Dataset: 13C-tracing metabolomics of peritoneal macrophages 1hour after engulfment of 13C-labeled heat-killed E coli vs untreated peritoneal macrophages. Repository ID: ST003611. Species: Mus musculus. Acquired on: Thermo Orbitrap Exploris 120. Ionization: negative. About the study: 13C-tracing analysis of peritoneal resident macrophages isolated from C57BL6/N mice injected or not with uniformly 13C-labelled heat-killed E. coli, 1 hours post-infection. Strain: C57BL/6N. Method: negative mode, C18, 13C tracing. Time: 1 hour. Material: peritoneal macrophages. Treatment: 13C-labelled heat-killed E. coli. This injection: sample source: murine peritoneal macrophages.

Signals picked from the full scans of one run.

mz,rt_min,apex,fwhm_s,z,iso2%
97.328,3.37,1.6e5,5,-,-
173.118,3.37,1.6e5,14,-,-
128.010,3.37,1.3e5,20,-,-
329.161,3.37,1.1e5,3,-,-
275.114,3.37,1.0e5,2,-,-
495.303,3.38,2.2e5,4,-,-
819.595,3.38,1.2e5,9,1,-
169.087,3.38,1.2e5,24,-,-
315.145,3.38,1.1e5,4,-,-
704.569,3.38,6.9e5,38,-,-
359.296,3.38,2.8e5,2,-,-
160.937,3.38,2.8e5,3,-,-
459.327,3.38,2.4e5,2,1,-
337.206,3.38,1.5e5,23,-,-
185.075,3.38,1.1e5,1,-,-
393.169,3.38,1.0e5,6,-,-
311.157,3.38,9.9e4,3,-,-
792.553,3.38,9.8e4,5,-,-
603.448,3.38,9.7e4,5,-,-
84.009,3.39,1.6e5,24,-,-
97.328,3.39,1.4e5,1,-,-
160.038,3.39,1.1e5,16,-,-
79.957,3.40,2.7e5,2,-,-
249.078,3.40,1.3e5,7,-,-
688.581,3.40,9.7e4,4,-,-
389.293,3.40,3.0e5,5,-,-
793.538,3.41,2.4e5,23,-,-
369.268,3.41,1.3e5,2,-,-
810.529,3.41,1.2e5,5,-,-
229.067,3.41,1.1e5,11,-,-
127.001,3.41,9.6e4,3,-,-
766.516,3.41,1.2e5,14,-,-
780.569,3.41,1.0e5,16,-,-
288.778,3.42,4.0e5,48,-,-
547.422,3.42,1.7e5,16,-,-
93.001,3.42,1.3e5,7,-,-
295.137,3.42,1.1e5,2,-,-
271.119,3.42,1.0e5,7,-,-
332.676,3.42,9.4e4,6,-,-
285.083,3.43,1.3e5,12,-,-
123.902,3.43,1.0e5,2,-,-
97.328,3.43,1.3e5,2,-,-
365.280,3.43,1.1e5,3,-,-
79.957,3.44,3.2e5,2,-,-
848.630,3.44,1.0e5,6,-,-
417.322,3.44,9.7e4,4,-,-
160.937,3.45,2.6e5,3,-,-
117.932,3.45,1.1e5,1,-,-
849.597,3.45,1.0e5,8,-,-
302.073,3.45,1.0e5,6,-,-
680.549,3.46,5.0e5,25,1,-
705.571,3.46,3.5e5,42,-,-
514.359,3.46,1.6e5,18,-,-
512.290,3.46,1.0e5,3,-,-
159.030,3.46,1.0e5,4,-,-
459.361,3.46,9.9e4,2,-,-
423.385,3.46,1.5e5,4,-,-
369.268,3.46,1.4e5,9,-,-
747.480,3.46,1.3e5,2,-,-
792.554,3.46,1.2e5,11,-,-
79.957,3.46,2.5e5,3,-,-
116.933,3.46,1.8e5,2,-,-
130.957,3.46,1.2e5,18,-,-
83.025,3.47,3.3e5,1,-,-
314.328,3.47,5.4e5,2,-,-
389.292,3.48,2.7e5,5,-,-
295.264,3.48,2.6e5,2,-,-
312.321,3.48,2.5e5,2,-,-
235.137,3.48,1.0e5,9,-,-
325.167,3.48,9.8e4,4,-,-
767.521,3.48,9.5e4,4,-,-
313.325,3.48,1.7e5,2,-,-
127.076,3.48,1.0e5,3,-,-
145.087,3.48,1.0e5,2,-,-
558.466,3.48,1.0e5,4,-,-
160.937,3.49,2.6e5,2,-,-
495.303,3.49,1.9e5,3,-,-
290.775,3.49,1.7e5,39,-,-
752.557,3.49,1.1e5,5,-,-
885.550,3.49,1.0e5,5,-,-
309.111,3.49,9.8e4,14,-,-
315.145,3.49,9.6e4,3,-,-
83.025,3.49,6.2e5,1,-,-
459.327,3.49,2.6e5,3,-,-
392.317,3.50,1.2e5,12,-,-
365.137,3.50,1.1e5,15,-,-
185.075,3.50,1.1e5,8,-,-
169.051,3.51,5.1e5,1,-,-
173.083,3.51,5.0e5,1,-,-
183.067,3.51,4.9e5,2,-,-
155.036,3.51,4.2e5,2,-,-
175.062,3.51,3.7e5,1,-,-
202.075,3.51,2.1e5,2,-,-
79.957,3.51,1.9e5,3,-,-
159.030,3.51,1.5e5,2,-,-
253.085,3.51,1.3e5,2,-,-
317.125,3.51,1.3e5,2,-,-
65.014,3.51,1.1e5,3,-,-
369.301,3.52,1.3e5,15,-,-
515.282,3.52,1.1e5,9,-,-
329.124,3.52,1.0e5,3,-,-
313.239,3.52,9.7e4,3,-,-
342.178,3.52,4.3e5,32,-,-
160.937,3.52,2.9e5,2,-,-
397.163,3.52,1.0e5,7,-,-
227.129,3.53,1.2e5,11,-,-
377.299,3.53,1.2e5,5,-,-
249.078,3.53,1.1e5,7,-,-
306.197,3.53,9.8e4,4,-,-
66.010,3.53,1.4e5,6,-,-
213.113,3.54,9.5e4,6,-,-
365.249,3.54,1.2e5,5,-,-
295.096,3.54,1.2e5,5,-,-
203.056,3.54,1.1e5,4,-,-
569.329,3.55,5.2e5,41,-,-
571.325,3.55,2.5e5,32,-,-
633.459,3.55,1.4e5,17,-,-
407.266,3.55,1.1e5,21,-,-
411.179,3.55,1.1e5,2,-,-
279.101,3.55,1.0e5,6,-,-
389.326,3.55,2.8e5,9,-,-
687.578,3.55,2.1e5,6,-,-
97.328,3.55,1.1e5,6,-,-
84.009,3.55,1.2e5,6,-,-
229.067,3.55,1.1e5,8,-,-
453.271,3.55,1.0e5,7,-,-
116.926,3.56,8.4e5,3,-,-
572.328,3.56,1.3e5,5,-,-
585.360,3.56,1.2e5,7,-,-
571.498,3.56,1.1e5,6,-,-
273.075,3.57,1.1e5,14,-,-
160.937,3.57,4.5e5,2,-,-
79.957,3.57,1.8e5,4,-,-
865.572,3.57,1.5e5,8,-,-
672.498,3.57,1.4e5,2,-,-
688.581,3.57,9.9e4,2,-,-
653.459,3.58,7.3e5,45,1,-
217.854,3.58,5.6e5,8,-,-
177.913,3.58,1.8e5,7,-,-
347.094,3.58,1.6e5,2,-,-
523.377,3.58,1.6e5,8,-,-
600.504,3.58,1.4e5,4,-,-
381.168,3.58,1.2e5,1,-,-
848.475,3.58,1.0e5,2,-,-
767.522,3.58,9.4e4,3,-,-
199.170,3.58,1.5e5,11,-,-
315.181,3.58,1.0e5,5,-,-
367.216,3.59,1.6e5,20,-,-
136.965,3.59,1.2e5,11,-,-
791.543,3.59,1.0e5,5,-,-
703.600,3.59,1.4e5,5,-,-
353.200,3.59,1.2e5,2,-,-
174.934,3.59,1.0e5,4,-,-
185.155,3.59,9.7e4,4,-,-
389.331,3.59,9.6e4,4,-,-
159.942,3.60,4.3e5,9,-,-
214.859,3.60,2.8e5,10,-,-
367.270,3.60,2.5e5,5,-,-
202.970,3.60,1.8e5,31,-,-
218.852,3.60,1.7e5,6,-,-
115.921,3.60,1.4e5,5,-,-
536.407,3.60,1.3e5,5,-,-
369.269,3.60,1.0e5,2,-,-
389.294,3.61,2.3e5,2,-,-
599.501,3.61,2.2e5,10,-,-
596.526,3.61,7.0e5,5,1,-
153.869,3.62,4.1e5,9,-,-
255.197,3.62,1.6e5,9,-,-
582.510,3.62,1.5e5,5,-,-
271.082,3.62,9.9e4,2,-,-
99.926,3.62,9.8e5,9,-,-
156.945,3.62,9.6e5,10,-,-
83.025,3.62,8.8e5,6,-,-
87.009,3.62,8.7e5,3,-,-
173.046,3.62,8.6e5,24,-,-
201.958,3.62,5.9e5,7,-,-
306.197,3.62,1.2e5,2,-,-
84.009,3.62,1.1e5,1,-,-
862.527,3.62,1.1e5,2,-,-
311.163,3.62,1.0e5,2,-,-
848.629,3.62,1.0e5,7,-,-
468.290,3.63,1.0e5,2,-,-
633.459,3.63,1.0e5,3,-,-
227.015,3.63,9.8e4,2,-,-
155.866,3.64,2.5e5,5,-,-
143.035,3.64,2.0e5,8,-,-
728.559,3.64,1.1e5,1,-,-
876.506,3.64,1.0e5,1,-,-
327.254,3.64,9.5e4,2,-,-
654.441,3.64,8.1e5,6,1,-
589.469,3.64,6.3e5,4,-,-
655.457,3.64,2.3e5,6,-,-
342.173,3.64,2.2e5,12,-,-
369.267,3.64,1.1e5,1,-,-
241.145,3.64,9.8e4,3,-,-
160.937,3.65,5.8e5,7,-,-
513.366,3.65,2.8e5,22,-,-
670.300,3.65,2.7e5,4,-,-
343.177,3.65,1.2e5,8,-,-
293.080,3.65,1.2e5,17,-,-
